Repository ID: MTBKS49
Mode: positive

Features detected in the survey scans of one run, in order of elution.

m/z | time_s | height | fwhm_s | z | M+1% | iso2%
836.539 | 922 | 8.8e1 | 6 | - | - | -
877.546 | 922 | 6.8e1 | 4 | - | - | -
842.423 | 922 | 6.3e1 | 5 | - | - | -
901.408 | 922 | 6.3e1 | 5 | - | - | -
565.416 | 922 | 5.6e1 | 7 | - | - | -
425.709 | 922 | 5.3e1 | 5 | - | - | -
692.419 | 922 | 5.2e1 | 6 | - | - | -
749.405 | 922 | 1.8e2 | 7 | - | - | -
744.434 | 922 | 1.5e2 | 5 | - | - | -
615.427 | 922 | 1.4e2 | 3 | - | - | -
813.526 | 922 | 1.4e2 | 7 | - | - | -
797.502 | 922 | 1.2e2 | 6 | - | - | -
854.549 | 922 | 1.1e2 | 7 | 1 | 59 | -
307.223 | 922 | 9.7e1 | 6 | - | - | -
756.538 | 922 | 9.4e1 | 5 | - | - | -
705.414 | 922 | 8.8e1 | 6 | - | - | -
381.151 | 922 | 7.9e1 | 5 | - | - | -
1001.613 | 922 | 6.9e1 | 8 | 1 | 53 | -
477.321 | 922 | 5.7e1 | 4 | - | - | -
539.371 | 922 | 5.4e1 | 7 | - | - | -
426.206 | 922 | 5.0e1 | 6 | - | - | -
806.953 | 922 | 4.9e1 | 5 | - | - | -
461.321 | 922 | 4.2e1 | 7 | - | - | -
469.274 | 923 | 1.4e2 | 14 | 1 | 34 | -
819.467 | 923 | 1.3e2 | 11 | - | - | -
616.421 | 923 | 7.3e1 | 6 | - | - | -
381.254 | 923 | 7.0e1 | 5 | - | - | -
381.156 | 923 | 6.6e1 | 6 | - | - | -
899.423 | 923 | 6.5e1 | 6 | 1 | 78 | -
788.482 | 923 | 9.6e1 | 10 | - | - | -
850.544 | 923 | 8.1e1 | 6 | - | - | -
719.394 | 923 | 7.3e1 | 8 | - | - | -
503.351 | 923 | 7.1e1 | 6 | - | - | -
777.448 | 923 | 6.4e1 | 9 | - | - | -
701.421 | 923 | 5.4e1 | 8 | - | - | -
586.443 | 923 | 5.0e1 | 9 | - | - | -
748.447 | 923 | 4.9e1 | 3 | - | - | -
980.593 | 923 | 4.1e1 | 6 | - | - | -
760.426 | 924 | 9.7e1 | 11 | - | - | -
754.467 | 924 | 8.9e1 | 9 | - | - | -
557.377 | 924 | 6.7e1 | 5 | - | - | -
899.403 | 924 | 6.3e1 | 5 | 1 | 64 | -
182.958 | 924 | 5.8e1 | 5 | - | - | -
691.419 | 924 | 5.3e1 | 4 | - | - | -
722.398 | 924 | 4.1e1 | 7 | - | - | -
798.500 | 924 | 1.1e2 | 4 | - | - | -
750.416 | 924 | 8.8e1 | 9 | - | - | -
863.538 | 924 | 7.9e1 | 4 | - | - | -
776.424 | 924 | 6.5e1 | 7 | - | - | -
545.384 | 924 | 4.4e1 | 5 | - | - | -
771.503 | 924 | 4.3e1 | 4 | - | - | -
714.462 | 925 | 1.4e2 | 17 | - | - | -
843.461 | 925 | 1.3e2 | 13 | 1 | 57 | -
750.406 | 925 | 9.9e1 | 5 | - | - | -
713.376 | 925 | 8.2e1 | 9 | - | - | -
515.331 | 925 | 6.4e1 | 10 | - | - | -
425.207 | 925 | 6.3e1 | 3 | - | - | -
228.192 | 925 | 5.7e1 | 8 | - | - | -
851.557 | 925 | 4.3e1 | 7 | - | - | -
601.427 | 925 | 1.2e2 | 5 | 1 | 33 | -
740.476 | 925 | 8.0e1 | 3 | - | - | -
545.395 | 925 | 6.1e1 | 13 | - | - | -
663.360 | 925 | 4.3e1 | 4 | - | - | -
752.452 | 926 | 1.3e2 | 4 | - | - | -
626.443 | 926 | 1.1e2 | 9 | - | - | -
177.052 | 926 | 6.4e1 | 48 | - | - | -
755.393 | 926 | 5.7e1 | 3 | - | - | -
762.475 | 926 | 1.6e2 | 6 | - | - | -
751.390 | 926 | 8.3e1 | 7 | - | - | -
867.384 | 926 | 5.3e1 | 5 | - | - | -
792.500 | 927 | 1.4e2 | 6 | - | - | -
861.538 | 927 | 1.3e2 | 7 | 1 | 53 | -
543.397 | 927 | 9.8e1 | 8 | - | - | -
483.252 | 927 | 6.4e1 | 6 | - | - | -
619.347 | 927 | 4.9e1 | 3 | - | - | -
243.882 | 927 | 7.2e1 | 14 | - | - | -
835.451 | 927 | 4.5e1 | 3 | - | - | -
791.441 | 928 | 1.3e2 | 3 | - | - | -
677.357 | 928 | 1.0e2 | 6 | 1 | 45 | -
643.450 | 928 | 7.2e1 | 3 | - | - | -
767.489 | 928 | 7.0e1 | 7 | - | - | -
243.880 | 928 | 6.4e1 | 19 | - | - | -
711.354 | 929 | 1.0e2 | 8 | - | - | -
753.445 | 929 | 8.4e1 | 5 | - | - | -
740.489 | 929 | 7.6e1 | 4 | - | - | -
335.251 | 929 | 6.8e1 | 4 | - | - | -
561.403 | 929 | 5.5e1 | 4 | - | - | -
737.440 | 929 | 5.4e1 | 4 | - | - | -
706.402 | 929 | 5.1e1 | 3 | - | - | -
656.271 | 929 | 4.8e1 | 5 | - | - | -
847.483 | 929 | 4.7e1 | 5 | - | - | -
689.409 | 929 | 4.5e1 | 5 | - | - | -
501.354 | 929 | 4.1e1 | 5 | - | - | -
717.386 | 929 | 1.4e2 | 3 | - | - | -
804.504 | 929 | 1.3e2 | 9 | - | - | -
607.286 | 929 | 1.2e2 | 7 | - | - | -
805.495 | 929 | 9.7e1 | 6 | - | - | -
626.450 | 929 | 6.8e1 | 3 | - | - | -
980.618 | 929 | 5.7e1 | 3 | - | - | -
184.984 | 929 | 5.2e1 | 30 | - | - | -
969.560 | 930 | 5.1e1 | 5 | - | - | -
857.421 | 930 | 4.1e1 | 8 | - | - | -
770.539 | 930 | 1.2e2 | 11 | - | - | -
821.495 | 930 | 1.2e2 | 12 | - | - | -
663.383 | 930 | 6.2e1 | 5 | - | - | -
262.253 | 930 | 4.9e1 | 3 | - | - | -
772.477 | 930 | 4.3e1 | 4 | - | - | -
707.420 | 931 | 7.0e1 | 15 | - | - | -
594.276 | 931 | 6.9e1 | 7 | - | - | -
667.405 | 931 | 6.6e1 | 10 | - | - | -
737.450 | 931 | 5.3e1 | 5 | - | - | -
797.452 | 931 | 4.6e1 | 4 | - | - | -
759.562 | 931 | 4.4e1 | 8 | - | - | -
712.437 | 931 | 4.3e1 | 4 | - | - | -
337.264 | 931 | 4.2e1 | 3 | - | - | -
752.480 | 932 | 6.4e1 | 6 | - | - | -
763.451 | 932 | 6.3e1 | 4 | - | - | -
671.279 | 932 | 6.0e1 | 7 | - | - | -
705.415 | 932 | 4.6e1 | 8 | - | - | -
859.437 | 932 | 4.3e1 | 6 | - | - | -
668.398 | 932 | 4.3e1 | 6 | - | - | -
592.270 | 932 | 4.1e1 | 4 | - | - | -
619.419 | 932 | 1.0e2 | 6 | - | - | -
736.457 | 932 | 6.0e1 | 10 | - | - | -
311.251 | 932 | 5.8e1 | 11 | - | - | -
666.400 | 932 | 4.9e1 | 4 | - | - | -
652.264 | 932 | 4.2e1 | 7 | - | - | -
452.286 | 933 | 5.8e1 | 7 | - | - | -
701.404 | 933 | 5.7e1 | 10 | - | - | -
404.214 | 933 | 4.7e1 | 6 | - | - | -
981.597 | 933 | 4.6e1 | 4 | - | - | -
692.409 | 933 | 4.5e1 | 9 | - | - | -
649.404 | 933 | 1.6e2 | 8 | 1 | 55 | -
819.479 | 933 | 6.4e1 | 4 | - | - | -
391.277 | 933 | 5.2e1 | 8 | - | - | -
382.242 | 933 | 4.4e1 | 6 | - | - | -
451.276 | 934 | 1.2e2 | 7 | - | - | -
571.464 | 934 | 1.0e2 | 20 | 1 | 50 | -
587.448 | 934 | 8.5e1 | 10 | - | - | -
686.277 | 934 | 7.0e1 | 11 | - | - | -
806.504 | 934 | 6.7e1 | 4 | - | - | -
673.413 | 934 | 6.5e1 | 8 | - | - | -
748.464 | 934 | 6.0e1 | 13 | - | - | -
688.432 | 934 | 5.8e1 | 12 | - | - | -
221.150 | 934 | 5.8e1 | 8 | - | - | -
603.438 | 934 | 5.5e1 | 10 | - | - | -
520.345 | 934 | 5.1e1 | 6 | - | - | -
605.471 | 934 | 4.4e1 | 3 | - | - | -
615.395 | 934 | 1.8e2 | 6 | - | - | -
181.119 | 934 | 1.8e2 | 7 | - | - | -
616.400 | 934 | 1.7e2 | 7 | - | - | -
435.284 | 934 | 1.5e2 | 6 | - | - | -
399.250 | 934 | 9.0e1 | 9 | 1 | 37 | -
665.402 | 934 | 9.0e1 | 9 | - | - | -
316.199 | 934 | 8.4e1 | 8 | - | - | -
602.417 | 935 | 1.3e2 | 6 | - | - | -
672.413 | 935 | 8.2e1 | 15 | - | - | -
335.255 | 935 | 8.2e1 | 14 | - | - | -
343.221 | 935 | 7.7e1 | 8 | - | - | -
951.555 | 935 | 6.9e1 | 8 | - | - | -
291.190 | 935 | 6.8e1 | 8 | - | - | -
613.447 | 935 | 6.5e1 | 4 | - | - | -
963.594 | 935 | 5.4e1 | 16 | - | - | -
626.450 | 935 | 4.8e1 | 4 | - | - | -
381.237 | 935 | 8.8e1 | 9 | - | - | -
709.378 | 935 | 4.6e1 | 6 | - | - | -
831.477 | 936 | 1.4e2 | 6 | - | - | -
665.396 | 936 | 9.6e1 | 8 | - | - | -
108.906 | 936 | 7.2e1 | 39 | - | - | -
838.553 | 936 | 6.0e1 | 7 | 1 | 69 | -
417.237 | 936 | 4.9e1 | 8 | - | - | -
588.460 | 936 | 4.7e1 | 4 | - | - | -
843.469 | 936 | 1.4e2 | 6 | - | - | -
847.506 | 936 | 1.0e2 | 7 | 1 | 57 | -
850.551 | 936 | 5.9e1 | 6 | - | - | -
767.469 | 936 | 5.3e1 | 4 | - | - | -
643.258 | 936 | 4.7e1 | 8 | - | - | -
696.425 | 936 | 4.3e1 | 7 | - | - | -
736.472 | 937 | 6.9e1 | 6 | - | - | -
635.423 | 937 | 6.2e1 | 8 | - | - | -
626.439 | 937 | 5.7e1 | 8 | - | - | -
848.503 | 937 | 5.5e1 | 9 | - | - | -
689.422 | 937 | 4.7e1 | 5 | - | - | -
605.479 | 937 | 4.5e1 | 4 | - | - | -
760.497 | 937 | 4.1e1 | 7 | - | - | -
643.448 | 937 | 1.3e2 | 7 | 1 | 44 | -
836.543 | 937 | 8.9e1 | 4 | - | - | -
587.459 | 937 | 8.2e1 | 5 | - | - | -
844.457 | 937 | 7.5e1 | 6 | - | - | -
282.275 | 937 | 5.9e1 | 23 | - | - | -
651.407 | 937 | 5.5e1 | 4 | - | - | -
985.561 | 938 | 1.3e2 | 16 | - | - | -
980.603 | 938 | 7.7e1 | 7 | 1 | 76 | -
663.384 | 938 | 6.0e1 | 4 | - | - | -
845.479 | 938 | 5.4e1 | 6 | - | - | -
851.548 | 938 | 5.2e1 | 4 | - | - | -
755.387 | 938 | 4.3e1 | 4 | - | - | -
802.479 | 938 | 1.3e2 | 8 | - | - | -
597.474 | 938 | 7.4e1 | 13 | - | - | -
723.334 | 939 | 1.1e2 | 7 | - | - | -
